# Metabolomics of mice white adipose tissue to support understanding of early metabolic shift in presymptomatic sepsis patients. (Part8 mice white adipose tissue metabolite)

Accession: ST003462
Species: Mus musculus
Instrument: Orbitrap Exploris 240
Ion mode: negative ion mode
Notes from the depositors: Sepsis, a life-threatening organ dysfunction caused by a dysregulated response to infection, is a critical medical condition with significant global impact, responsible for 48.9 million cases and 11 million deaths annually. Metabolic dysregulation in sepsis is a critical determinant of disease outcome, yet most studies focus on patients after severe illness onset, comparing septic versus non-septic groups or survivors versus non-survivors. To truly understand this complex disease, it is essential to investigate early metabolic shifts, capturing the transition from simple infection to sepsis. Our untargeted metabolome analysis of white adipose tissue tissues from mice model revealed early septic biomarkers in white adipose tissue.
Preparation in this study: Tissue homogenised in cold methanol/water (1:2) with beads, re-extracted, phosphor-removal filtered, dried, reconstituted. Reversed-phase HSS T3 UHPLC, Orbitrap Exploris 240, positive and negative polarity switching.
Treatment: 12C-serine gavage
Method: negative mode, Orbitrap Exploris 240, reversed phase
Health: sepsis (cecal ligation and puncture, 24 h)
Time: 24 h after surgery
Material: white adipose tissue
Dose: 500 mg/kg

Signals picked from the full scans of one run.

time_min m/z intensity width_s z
12.22 576.863 4.0e4 58 -
12.22 407.879 3.6e4 37 -
12.22 159.008 3.4e4 10 -
12.22 594.838 3.4e4 10 -
12.24 288.937 3.9e4 32 -
12.24 114.949 3.0e4 11 -
12.24 488.807 2.6e4 10 -
12.25 219.951 1.0e5 6 -
12.25 248.922 3.5e4 34 -
12.25 417.848 3.4e4 9 -
12.25 145.925 2.9e4 7 -
12.25 142.929 2.8e4 6 -
12.25 167.923 2.7e4 15 -
12.26 483.791 4.0e4 5 -
12.26 193.997 3.4e4 7 -
12.26 256.921 2.9e4 5 -
12.26 679.704 2.8e4 5 -
12.27 308.864 3.5e4 11 -
12.27 262.858 3.0e4 5 -
12.27 189.940 2.9e4 5 -
12.28 123.911 3.9e4 57 -
12.28 403.849 3.3e4 14 -
12.29 756.740 4.4e4 29 -
12.29 477.778 2.7e4 7 -
12.30 101.981 3.9e4 39 -
12.30 591.761 2.7e4 7 -
12.31 102.934 8.1e4 9 -
12.31 89.941 3.7e4 9 -
12.31 535.807 3.4e4 19 -
12.31 178.904 3.3e4 17 -
12.31 127.942 3.0e4 17 -
12.31 550.800 2.6e4 5 -
12.32 690.750 4.4e4 11 -
12.32 214.880 3.7e4 26 -
12.32 157.863 3.1e4 7 -
12.32 493.820 2.9e4 11 -
12.33 522.776 3.5e4 6 -
12.33 130.984 3.0e4 4 -
12.34 219.951 1.0e5 14 -
12.34 83.931 4.8e4 9 -
12.34 271.874 3.9e4 21 -
12.34 158.893 3.8e4 14 -
12.34 132.923 3.6e4 9 -
12.34 241.914 3.6e4 11 -
12.34 251.915 3.3e4 52 -
12.34 138.899 3.1e4 7 -
12.34 328.891 2.9e4 12 -
12.34 495.791 2.8e4 7 -
12.34 404.954 2.6e4 5 -
12.36 206.855 4.5e4 47 -
12.36 517.779 3.8e4 20 -
12.36 204.897 3.2e4 30 -
12.36 398.887 3.2e4 16 -
12.36 290.890 3.2e4 34 -
12.36 262.858 2.9e4 12 -
12.36 260.981 2.9e4 5 -
12.36 159.008 2.7e4 5 -
12.37 541.824 3.6e4 26 -
12.37 314.848 3.6e4 14 -
12.37 203.074 3.1e4 7 -
12.38 223.901 1.1e5 11 -
12.38 372.900 4.6e4 10 -
12.38 519.778 3.8e4 39 -
12.38 202.929 3.3e4 20 -
12.38 722.792 2.8e4 3 -
12.38 236.920 2.7e4 38 -
12.39 147.939 3.6e4 3 -
12.39 136.906 3.4e4 8 -
12.39 450.842 3.0e4 16 -
12.40 544.819 3.8e4 9 -
12.40 463.891 2.8e4 12 -
12.41 474.192 1.0e5 7 -
12.41 454.135 7.1e4 8 -
12.41 456.132 5.1e4 4 -
12.41 285.853 3.1e4 6 -
12.41 146.942 2.8e4 11 -
12.41 321.872 2.7e4 5 -
12.42 155.897 4.9e4 83 -
12.42 468.816 3.9e4 26 -
12.42 302.874 3.4e4 11 -
12.42 477.142 3.4e4 5 -
12.42 487.170 3.4e4 5 -
12.42 553.877 3.3e4 21 -
12.42 594.839 3.1e4 12 -
12.43 223.951 3.8e4 28 -
12.43 778.711 3.6e4 12 -
12.43 209.919 3.2e4 5 -
12.43 507.876 3.0e4 11 -
12.43 437.814 2.9e4 5 -
12.44 266.896 4.5e4 71 -
12.44 159.887 3.9e4 11 -
12.44 367.877 3.5e4 20 -
12.45 238.858 3.6e4 31 -
12.45 451.808 3.6e4 56 -
12.45 327.906 3.5e4 4 -
12.45 154.974 3.4e4 31 -
12.45 414.851 3.4e4 16 -
12.45 319.890 3.0e4 3 -
12.45 602.765 2.8e4 14 -
12.46 417.850 3.5e4 8 -
